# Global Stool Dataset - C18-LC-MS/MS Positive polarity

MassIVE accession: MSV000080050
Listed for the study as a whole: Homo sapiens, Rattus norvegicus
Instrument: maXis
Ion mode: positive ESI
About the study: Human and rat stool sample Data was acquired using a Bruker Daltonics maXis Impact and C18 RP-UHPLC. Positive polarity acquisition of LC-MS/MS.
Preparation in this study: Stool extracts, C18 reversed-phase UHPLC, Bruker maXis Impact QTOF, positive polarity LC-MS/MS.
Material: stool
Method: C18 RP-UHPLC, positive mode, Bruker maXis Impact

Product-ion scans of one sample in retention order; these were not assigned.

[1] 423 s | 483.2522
top (>50%): m/z 162.1116
mid (5-20%): m/z 163.1164, 322.1444, 424.1806
low (<5%): m/z 102.0903, 103.0384, 133.1012, 175.1479, 195.1198, 199.1430, 201.1593, 211.1473, 213.1609, 235.1328, 323.1488, 340.1591, 355.2616, 425.1846, 433.2350, 447.2334, 480.3027, 481.2748

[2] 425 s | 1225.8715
top (>50%): m/z 355.2658, 373.2771, 374.2785
high (20-50%): m/z 356.2673, 391.2843, 817.5848, 818.5885
mid (5-20%): m/z 375.2803, 781.5608, 799.5729, 800.5756, 819.5891
low (<5%): m/z 337.2523, 355.8808, 357.2693, 373.9077, 392.2875, 782.5641, 801.5779

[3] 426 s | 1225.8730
top (>50%): m/z 355.2658, 373.2771, 374.2783
high (20-50%): m/z 356.2674, 391.2846, 817.5852, 818.5883
mid (5-20%): m/z 337.2526, 357.2699, 375.2798, 781.5617, 799.5726, 800.5757, 819.5896
low (<5%): m/z 355.8810, 373.9079, 392.2875, 782.5646, 801.5786

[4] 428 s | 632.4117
top (>50%): m/z 355.2627
high (20-50%): m/z 356.2657, 447.2403, 465.2513
mid (5-20%): m/z 373.2721, 448.2440, 466.2547, 483.2620
low (<5%): m/z 175.1469, 213.1628, 227.1781, 241.1920, 245.1544, 247.1664, 261.1827, 337.2491, 357.2693, 374.2773, 429.2311, 430.2336, 467.2577

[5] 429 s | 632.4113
top (>50%): m/z 355.2628
high (20-50%): m/z 356.2658, 447.2411, 465.2519
mid (5-20%): m/z 337.2512, 373.2719, 429.2277, 448.2435, 466.2564
low (<5%): m/z 145.1030, 147.1146, 159.1154, 213.1649, 245.1538, 273.1829, 319.2384, 357.2686, 374.2777, 431.2776, 437.2770, 467.2582, 483.2596

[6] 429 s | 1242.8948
top (>50%): m/z 355.2629, 373.2734, 426.3211
high (20-50%): m/z 374.2759, 427.3237, 431.2754, 817.5820, 818.5844
mid (5-20%): m/z 356.2654, 391.2840, 799.5708, 819.5879, 834.6076, 839.5614, 855.5273
low (<5%): m/z 375.2811, 392.2881, 428.3275, 632.4105, 632.9156, 800.5724, 856.5341

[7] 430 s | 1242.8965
top (>50%): m/z 373.2736, 426.3213
high (20-50%): m/z 355.2633, 374.2766, 427.3245, 431.2767, 817.5820, 818.5853
mid (5-20%): m/z 356.2662, 391.2836, 799.5699, 819.5889, 834.6082, 839.5637, 855.5270
low (<5%): m/z 392.2881, 428.3256, 432.2778, 632.4127, 632.9129, 800.5779, 856.5283

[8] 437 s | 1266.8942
top (>50%): m/z 355.2625, 373.2734, 414.2996, 432.3098
high (20-50%): m/z 374.2768, 415.3017, 433.3130, 450.3206, 817.5825
mid (5-20%): m/z 356.2655, 375.2785, 391.2848, 447.2490, 451.3241, 799.5687, 818.5859, 856.5334
low (<5%): m/z 339.2694, 416.3026, 448.2528, 652.9250, 819.5875

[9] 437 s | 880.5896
top (>50%): m/z 472.3032
high (20-50%): m/z 473.3055
mid (5-20%): m/z 355.2642, 373.2743, 414.3021, 474.3075, 475.3399
low (<5%): m/z 356.2650, 381.3145, 399.3256, 413.3062, 415.3038, 416.3062, 417.3348, 431.2717, 432.3113, 433.3155, 470.3463, 470.3785, 476.3407, 488.2664

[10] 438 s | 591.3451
top (>50%): m/z 591.3419
high (20-50%): m/z 130.0854, 131.0873, 135.1184, 140.0686, 149.1324, 171.1159, 181.0697, 201.1604, 203.1812, 204.1250, 211.1458, 243.1479, 272.1682, 355.2647, 383.3282, 401.3456, 411.2534, 530.3245, 589.3712
mid (5-20%): m/z 157.1022, 213.1620

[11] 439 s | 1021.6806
top (>50%): m/z 383.3300, 401.3396
high (20-50%): m/z 355.2607, 373.2716, 384.3327, 402.3417, 419.3526
mid (5-20%): m/z 356.2647, 365.3182, 366.3236, 403.3466, 420.3513, 421.3523, 437.3618, 559.3612, 560.3615, 577.3681
low (<5%): m/z 203.1816, 255.2155, 269.2281, 595.3740, 596.3900

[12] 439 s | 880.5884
top (>50%): m/z 472.3021
high (20-50%): m/z 473.3046
mid (5-20%): m/z 355.2624, 373.2742, 414.3022, 415.3023, 475.3410
low (<5%): m/z 356.2628, 374.2748, 381.3152, 399.3252, 417.3358, 418.3393, 426.3162, 432.3152, 433.3148, 470.3499, 470.3820, 474.2604, 474.3066, 476.3394, 488.2690

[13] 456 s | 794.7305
top (>50%): m/z 203.1024
high (20-50%): m/z 120.0806, 136.0749, 290.1343
mid (5-20%): m/z 121.0823, 157.0959, 185.0924, 185.1646, 198.0869, 204.1048, 213.1597, 229.1174, 242.1489, 258.1068, 270.1803, 286.1418, 341.2218, 357.1763, 428.2120, 470.2632, 518.2538, 640.3629

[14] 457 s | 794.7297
top (>50%): m/z 203.1020
high (20-50%): m/z 120.0805, 136.0755, 290.1338
mid (5-20%): m/z 157.0979, 165.0910, 185.0916, 185.1649, 193.0976, 205.0986, 213.1586, 242.1485, 258.1120, 270.1802, 286.1437, 341.2198, 357.1757, 376.1828, 464.2115, 470.2587, 640.3649, 641.2328

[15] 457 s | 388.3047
top (>50%): m/z 388.3053
high (20-50%): m/z 133.0997, 145.0479, 159.1142, 355.2624
mid (5-20%): m/z 129.0662, 144.1025, 146.0103, 153.0883, 162.1122, 163.1474, 191.1793, 200.1556, 201.0509, 211.1428, 213.1653, 310.1392, 311.2218, 313.1518, 335.2339, 353.2522, 356.2795

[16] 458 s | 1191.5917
top (>50%): m/z 203.1022, 290.1338
high (20-50%): m/z 185.0931, 530.3468
mid (5-20%): m/z 120.0832, 136.0799, 185.1694, 204.1029, 291.1409, 299.1361, 340.1602, 453.2247, 455.2022, 510.2180, 531.3539, 548.2742, 551.3333, 663.3672, 677.3190, 686.3279, 705.3626, 803.4127

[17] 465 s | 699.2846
top (>50%): m/z 699.2843
high (20-50%): m/z 562.2573, 563.2634
mid (5-20%): m/z 308.1255, 503.2449, 564.2689
low (<5%): m/z 137.0264, 292.1044, 307.1846, 307.2229, 309.1248, 311.2187, 326.1338, 327.1294, 337.2573, 355.2639, 373.2695, 413.2649, 447.2389, 504.2517, 521.3403, 565.2660

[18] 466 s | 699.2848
top (>50%): m/z 699.2838
high (20-50%): m/z 562.2570, 563.2629
mid (5-20%): m/z 137.0253, 308.1253, 564.2656
low (<5%): m/z 138.0257, 309.1277, 309.1971, 311.2145, 313.1743, 327.1391, 355.2603, 373.2677, 413.2638, 479.7404, 503.2446, 504.2457, 565.2742, 577.2798, 626.2610, 641.2631

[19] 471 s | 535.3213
top (>50%): m/z 535.3220
high (20-50%): m/z 191.1019, 279.1517, 325.2485, 337.2523, 361.2225, 383.3380, 465.2555, 533.3091
mid (5-20%): m/z 108.8838, 128.1059, 207.0588, 214.0912, 265.9574, 269.1526, 313.1591, 353.0823, 359.2607, 450.2713, 488.2151, 532.3077, 532.3809

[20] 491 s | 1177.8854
top (>50%): m/z 357.2828, 358.2834
high (20-50%): m/z 375.2900
mid (5-20%): m/z 339.2680, 357.8990, 359.2849, 376.2930, 393.2997, 785.5935
low (<5%): m/z 175.1479, 215.1787, 243.2107, 340.2712, 749.5704, 786.5961

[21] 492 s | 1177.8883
top (>50%): m/z 357.2840, 358.2841, 375.2904
high (20-50%): m/z 339.2680, 359.2849
mid (5-20%): m/z 340.2709, 357.9023, 376.2924, 393.2994, 785.5927, 786.5950
low (<5%): m/z 175.1477, 181.1216, 189.1629, 195.1374, 215.1789, 229.1943, 243.2099, 247.1684, 275.1996, 321.2570, 749.5709

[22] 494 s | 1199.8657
top (>50%): m/z 415.2817
high (20-50%): m/z 416.2847
mid (5-20%): m/z 357.2776, 433.2920
low (<5%): m/z 358.2809, 417.2870, 434.2944, 807.5726

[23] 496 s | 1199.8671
top (>50%): m/z 415.2819
high (20-50%): m/z 416.2849
mid (5-20%): m/z 357.2781, 433.2918
low (<5%): m/z 358.2801, 417.2859, 434.2952, 807.5728

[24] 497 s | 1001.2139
top (>50%): m/z 357.2789
high (20-50%): m/z 358.2816, 415.2805
mid (5-20%): m/z 416.2857, 431.2450, 433.2926, 449.2570, 787.5172, 805.5280, 806.5305, 841.5493
low (<5%): m/z 355.2625, 359.2823, 434.2932, 467.2710, 611.9352, 788.5225, 807.5368, 823.5374, 842.5511

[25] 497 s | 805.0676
top (>50%): m/z 357.2789, 415.2812
high (20-50%): m/z 358.2808, 416.2841, 449.2575
mid (5-20%): m/z 355.2616, 431.2444, 432.2492, 433.2920, 434.2937, 450.2592
low (<5%): m/z 135.1152, 161.1323, 175.1448, 201.1641, 261.1830, 339.2691, 356.2631, 359.2865, 467.2646, 787.5189, 788.5217

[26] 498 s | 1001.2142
top (>50%): m/z 357.2780
high (20-50%): m/z 358.2806, 415.2817
mid (5-20%): m/z 416.2844, 431.2465, 433.2927, 449.2569, 787.5163, 805.5266, 806.5327, 841.5471
low (<5%): m/z 201.1620, 355.2640, 359.2832, 450.2571, 769.5081, 770.5164, 788.5201, 807.5365, 823.5319, 824.5432, 842.5507

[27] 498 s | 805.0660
top (>50%): m/z 357.2781, 415.2815
high (20-50%): m/z 416.2844, 433.2906, 449.2568
mid (5-20%): m/z 355.2634, 358.2812, 431.2462, 450.2597
low (<5%): m/z 161.1296, 163.1441, 175.1466, 181.1237, 195.1364, 201.1657, 215.1772, 359.2838, 432.2481, 434.2967, 467.2667, 787.5168, 788.5121

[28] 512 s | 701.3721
top (>50%): m/z 701.3692
high (20-50%): m/z 539.3239
mid (5-20%): m/z 133.0939, 208.1354, 259.0940, 326.1665, 359.6635, 399.1798, 400.1674, 417.1824, 459.3422, 460.2258, 467.1797, 473.3267, 537.1183, 565.3553, 640.8700
low (<5%): m/z 157.1031, 310.2086, 409.3691, 410.1747, 686.3125

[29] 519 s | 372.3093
top (>50%): m/z 372.3145
high (20-50%): m/z 135.1170, 145.0973, 147.1154, 157.0956, 159.1160, 165.0926, 201.1604, 203.1444, 211.2051, 215.1817, 239.1795, 263.1765, 313.2348, 356.2702, 370.2412
mid (5-20%): m/z 163.1174, 205.1950, 211.1498, 212.2043, 216.0319, 221.1533

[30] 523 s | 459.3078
top (>50%): m/z 459.3063
mid (5-20%): m/z 107.0846, 135.1196, 139.8954, 140.0695, 152.0838, 158.0764, 159.1189, 171.1232, 173.0919, 197.1325, 201.1126, 201.1605, 227.1494, 228.1826, 229.1324, 285.2428, 362.7463, 379.2389, 383.2974, 385.2998, 412.2781

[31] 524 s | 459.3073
top (>50%): m/z 459.3100
mid (5-20%): m/z 107.0856, 131.0517, 133.1008, 146.9218, 149.1346, 189.1302, 199.1526, 202.1315, 220.1279, 250.1311, 273.1891, 283.2791, 284.2893, 285.2370, 293.1687, 321.8195, 390.2688, 447.2264, 456.3184, 456.3523, 456.8323

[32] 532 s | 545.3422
top (>50%): m/z 184.0729, 545.3387
high (20-50%): m/z 104.1071, 133.1000, 161.9687, 178.1203, 221.1071
mid (5-20%): m/z 121.0994, 125.0008, 137.1349, 145.1083, 151.8853, 162.1408, 175.1486, 187.1124, 201.1662, 221.1603, 235.2049, 259.1293, 261.1394, 285.2655, 292.2233

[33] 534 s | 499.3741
top (>50%): m/z 499.3753
high (20-50%): m/z 195.0004, 207.1702, 497.3615
mid (5-20%): m/z 123.1171, 131.0826, 166.0057, 171.1127, 183.1150, 184.0800, 191.1832, 205.1277, 206.1985, 229.1594, 245.2213, 253.1486, 287.1807, 289.2142, 379.1614, 437.2625, 459.3142, 480.3584

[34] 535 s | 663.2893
top (>50%): m/z 337.2732
high (20-50%): m/z 155.0115, 338.2743
mid (5-20%): m/z 98.9857, 135.1173, 137.0028, 173.0239, 194.9033, 199.1021, 211.0315, 234.9770, 235.1327, 291.0001, 321.2776, 333.1572, 346.2688, 443.2586, 449.3475, 486.3528, 499.2031, 543.1146, 559.1292

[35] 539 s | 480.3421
top (>50%): m/z 306.2784
high (20-50%): m/z 307.2831
mid (5-20%): m/z 136.9767, 152.0103, 165.0912, 175.1516, 184.0719, 188.0057, 196.1680, 197.0934, 199.0923, 209.0284, 215.1798, 221.1574, 289.2104, 308.2887, 325.2555, 334.6574, 352.2384, 387.2393, 478.3428, 480.3445

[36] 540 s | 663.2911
top (>50%): m/z 337.2713
high (20-50%): m/z 149.1298, 155.0107
mid (5-20%): m/z 82.9306, 109.0974, 133.1054, 141.0734, 176.1125, 229.0471, 247.0554, 278.2125, 327.1870, 337.3265, 338.2769, 346.2726, 352.1675, 357.0034, 373.0554, 390.2414, 422.6771, 485.3248, 485.3630

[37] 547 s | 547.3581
top (>50%): m/z 547.3584
high (20-50%): m/z 97.0663, 104.1074, 107.0907, 137.1209, 184.0714, 190.0991, 393.1917, 473.1903, 474.2196, 545.3427
mid (5-20%): m/z 121.0994, 163.1166, 165.0901, 169.1061, 191.0405, 194.0855, 267.2065, 269.0455, 283.1944, 359.2715, 361.2485

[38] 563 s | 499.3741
top (>50%): m/z 499.3764
high (20-50%): m/z 184.0721, 313.2691, 443.2464, 469.3634, 497.3601
mid (5-20%): m/z 103.0526, 122.0397, 147.1147, 155.0075, 189.1222, 195.0117, 211.1547, 240.1756, 254.1302, 258.1225, 269.1762, 325.2697, 327.2928, 345.2174, 400.8161, 496.3414

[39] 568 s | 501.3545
top (>50%): m/z 499.3736, 501.3525
high (20-50%): m/z 498.3647
mid (5-20%): m/z 127.1089, 144.0090, 147.0857, 147.1098, 182.0870, 186.0729, 213.0044, 230.0846, 257.2545, 271.1430, 307.2297, 311.1128, 313.2748, 337.2136, 340.8604, 355.2106, 384.2451, 445.2723, 485.2888

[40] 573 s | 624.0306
top (>50%): m/z 622.0293
mid (5-20%): m/z 477.9867, 540.0062, 558.0176
low (<5%): m/z 331.9560, 351.9590, 393.9686, 395.9625, 413.9780, 415.9716, 455.9853, 475.9923, 541.0068, 624.0340

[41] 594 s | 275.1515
top (>50%): m/z 149.0224
mid (5-20%): m/z 92.8651, 104.1349, 105.0721, 106.0831, 120.9704, 130.0842, 137.0628, 145.1036, 152.9430, 157.1107, 165.0007, 166.9759, 195.0921, 205.1837, 214.1052, 218.1202, 221.1573, 230.0450, 234.1215, 246.1046, 258.1990

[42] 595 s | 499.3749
top (>50%): m/z 499.3747
mid (5-20%): m/z 107.0824, 118.9891, 141.0215, 176.1166, 191.0652, 193.1268, 219.0577, 222.9472, 253.0469, 261.1074, 301.1411, 310.2474, 327.2338, 330.2831, 345.1898, 357.2477, 369.0810, 403.3031, 433.8431, 469.3575, 497.3572

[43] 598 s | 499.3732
top (>50%): m/z 499.3745
high (20-50%): m/z 301.1407, 469.3635, 496.3445, 497.3560
mid (5-20%): m/z 96.0449, 145.0246, 161.0997, 173.0188, 198.0266, 211.1488, 231.9786, 245.9488, 246.9567, 263.1671, 303.2256, 311.1022, 316.9599, 353.1941, 417.4077, 457.2744, 473.2102

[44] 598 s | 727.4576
top (>50%): m/z 727.4598
mid (5-20%): m/z 217.1877, 281.1477, 292.2323, 293.2014, 357.1312, 367.7990, 378.8404, 393.2156, 401.3135, 405.2054, 416.0767, 423.4070, 429.8981, 480.2497, 492.2109, 526.7395, 547.1989, 548.5574, 553.1761, 688.2775, 698.0742

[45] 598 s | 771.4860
top (>50%): m/z 771.4840
high (20-50%): m/z 279.0619, 301.1435
mid (5-20%): m/z 121.1038, 130.9653, 348.1727, 365.2665, 375.1508, 377.0898, 378.1404, 381.2313, 431.2097, 453.2579, 458.7590, 471.4174, 524.7159, 537.3259, 540.6346, 558.3166, 592.0938, 720.2261, 769.4692

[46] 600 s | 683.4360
top (>50%): m/z 683.4321
mid (5-20%): m/z 137.1397, 157.1082, 164.0727, 176.9867, 331.1938, 333.1211, 337.1128, 349.0025, 360.1955, 368.2643, 372.1385, 375.0739, 405.3335, 469.0210, 487.3720, 517.1940, 530.2170, 573.7427, 619.2917, 623.1263, 648.4256

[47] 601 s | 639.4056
top (>50%): m/z 639.4071
high (20-50%): m/z 365.2661
mid (5-20%): m/z 109.0995, 123.0431, 137.1349, 164.0778, 168.0376, 201.9564, 244.1193, 271.0939, 288.1332, 313.2721, 324.1703, 327.2266, 333.1646, 351.1687, 357.1952, 361.2035, 517.2408, 546.2091, 583.0934, 631.3906

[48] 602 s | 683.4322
top (>50%): m/z 683.4322
mid (5-20%): m/z 128.0743, 176.9973, 239.0740, 243.1234, 273.1860, 293.2112, 299.8672, 310.1424, 311.1724, 330.9964, 352.8842, 355.9415, 365.2670, 405.2876, 427.5235, 481.3308, 505.2260, 508.2732, 518.1483, 573.3524, 600.9979

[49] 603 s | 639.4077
top (>50%): m/z 639.4072
mid (5-20%): m/z 130.9950, 185.0251, 185.1198, 228.1407, 301.1414, 303.1427, 303.1946, 311.2180, 311.2591, 313.9205, 320.7260, 331.6933, 338.1831, 339.2207, 353.1943, 359.2147, 365.2691, 402.2102, 431.2760, 520.6127, 634.5510

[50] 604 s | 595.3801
top (>50%): m/z 595.3813
mid (5-20%): m/z 151.0781, 171.1070, 313.1531, 317.1161, 319.2266, 385.1223
low (<5%): m/z 112.0550, 154.0661, 208.1729, 219.1107, 254.8880, 261.0432, 264.0804, 301.1348, 306.0880, 315.2248, 381.7169, 517.2844, 557.7908, 562.3491, 575.4055

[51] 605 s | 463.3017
top (>50%): m/z 463.3025
mid (5-20%): m/z 121.1017, 156.0650, 159.9740, 163.1726, 171.1128, 185.0467, 186.0868, 199.0973, 207.1789, 209.1294, 215.0874, 265.1928, 279.2878, 307.9583, 319.0159, 353.1344, 358.2440, 359.2267, 377.1989, 379.0962, 389.8686

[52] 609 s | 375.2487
top (>50%): m/z 375.2489
mid (5-20%): m/z 110.0713, 117.0715, 119.0837, 136.1220, 140.0648, 143.1564, 149.1321, 173.1345, 189.1645, 196.1458, 199.0293, 233.1517, 239.0586, 296.8561, 303.1323, 331.2083, 335.1618, 339.2181, 355.2775, 357.2768, 373.2201

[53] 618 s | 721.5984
top (>50%): m/z 385.3104
high (20-50%): m/z 265.2527, 386.3134
mid (5-20%): m/z 135.1149, 161.1312, 189.1635, 247.2429, 283.2624, 284.2658, 339.2686
low (<5%): m/z 163.1479, 201.1643, 209.1528, 215.1802, 223.1689, 229.1939, 235.1698, 243.2113, 249.1847, 266.2546, 275.2001, 301.1404

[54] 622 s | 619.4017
top (>50%): m/z 540.0059, 619.4039
high (20-50%): m/z 321.2431, 323.2535, 393.9676, 477.9942, 558.0162
mid (5-20%): m/z 125.9924, 331.9498, 339.2177, 351.9590, 353.9523, 357.2292, 395.9640, 413.9770, 415.9774, 416.9502, 455.9865, 475.9933, 476.9953, 541.0080, 561.3950

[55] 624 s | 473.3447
top (>50%): m/z 473.3450
mid (5-20%): m/z 91.0563, 136.1151, 169.0676, 170.1289, 172.1337, 209.1924, 247.9763, 263.3060, 272.2015, 298.1386, 315.1581, 321.2068, 323.2532, 339.2257, 357.2316, 373.1864, 452.2053
low (<5%): m/z 135.1175, 225.1036, 367.2278, 384.7054

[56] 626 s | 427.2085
top (>50%): m/z 427.2063
high (20-50%): m/z 165.0894
mid (5-20%): m/z 118.9806, 134.9441, 142.0171, 150.1974, 150.9682, 163.1476, 165.0570, 175.1099, 184.0584, 191.1030, 191.9785, 206.0732, 236.0196, 293.1787, 321.2067, 339.2181, 355.2301, 358.2262, 371.1872, 386.2193

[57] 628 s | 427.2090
top (>50%): m/z 427.2097
mid (5-20%): m/z 95.0830, 135.1159, 153.0955, 165.1208, 174.1239, 179.1100, 193.1176, 224.0578, 238.0639, 256.0985, 258.0892, 267.8863, 288.1567, 339.2151, 341.2054, 344.2486, 355.1941, 357.2343, 369.1772, 374.2375, 385.2003

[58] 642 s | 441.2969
top (>50%): m/z 441.2971
mid (5-20%): m/z 156.9936, 268.9608, 284.7688, 321.2492, 357.1348
low (<5%): m/z 93.0702, 135.1163, 142.9423, 149.0278, 161.1299, 170.0431, 171.0399, 171.1179, 186.0810, 212.9840, 245.1202, 300.1253, 323.1902, 338.2303, 339.2215, 361.2146

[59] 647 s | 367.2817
top (>50%): m/z 367.2826
mid (5-20%): m/z 95.0869, 139.0387, 147.1188, 148.1145, 151.0830, 152.0202, 161.0922, 178.0753, 178.9863, 211.0797, 216.1433, 223.0418, 245.1951, 267.0769, 283.1378, 303.1808, 311.1339, 315.2028, 326.2102, 327.2248, 365.1393

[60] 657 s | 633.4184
top (>50%): m/z 633.4165
mid (5-20%): m/z 133.0872, 147.0641, 149.0959, 149.1299, 158.9624, 159.1128, 161.0947, 192.0956, 240.2095, 266.1714, 285.1415, 294.2216, 321.2448, 328.2343, 335.1632, 337.1093, 355.2268, 511.9726, 528.0408, 571.2792, 622.0159

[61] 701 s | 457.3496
top (>50%): m/z 457.3492
high (20-50%): m/z 327.2145
mid (5-20%): m/z 121.1060, 123.1159, 130.0842, 133.1032, 133.9738, 135.0365, 172.9561, 180.0222, 190.8784, 199.1724, 215.0312, 217.0384, 248.8471, 257.0633, 319.1508, 337.1822, 355.2075, 385.1769, 448.9224, 449.7271

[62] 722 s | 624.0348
top (>50%): m/z 622.0291
mid (5-20%): m/z 475.9931, 477.9892, 540.0064
low (<5%): m/z 289.9425, 291.9391, 327.2265, 393.9705, 413.9759, 415.9695, 455.9861, 457.9813, 558.0120, 624.0357

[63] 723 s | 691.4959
top (>50%): m/z 691.4970
high (20-50%): m/z 175.1351
mid (5-20%): m/z 103.0405, 126.0980, 140.0685, 143.9685, 158.0740, 175.1172, 185.0089, 241.0544, 264.0514, 285.9375, 308.1049, 313.2024, 315.0202, 352.2348, 365.1013, 473.1066, 579.1594, 587.3491, 598.5687, 610.3708
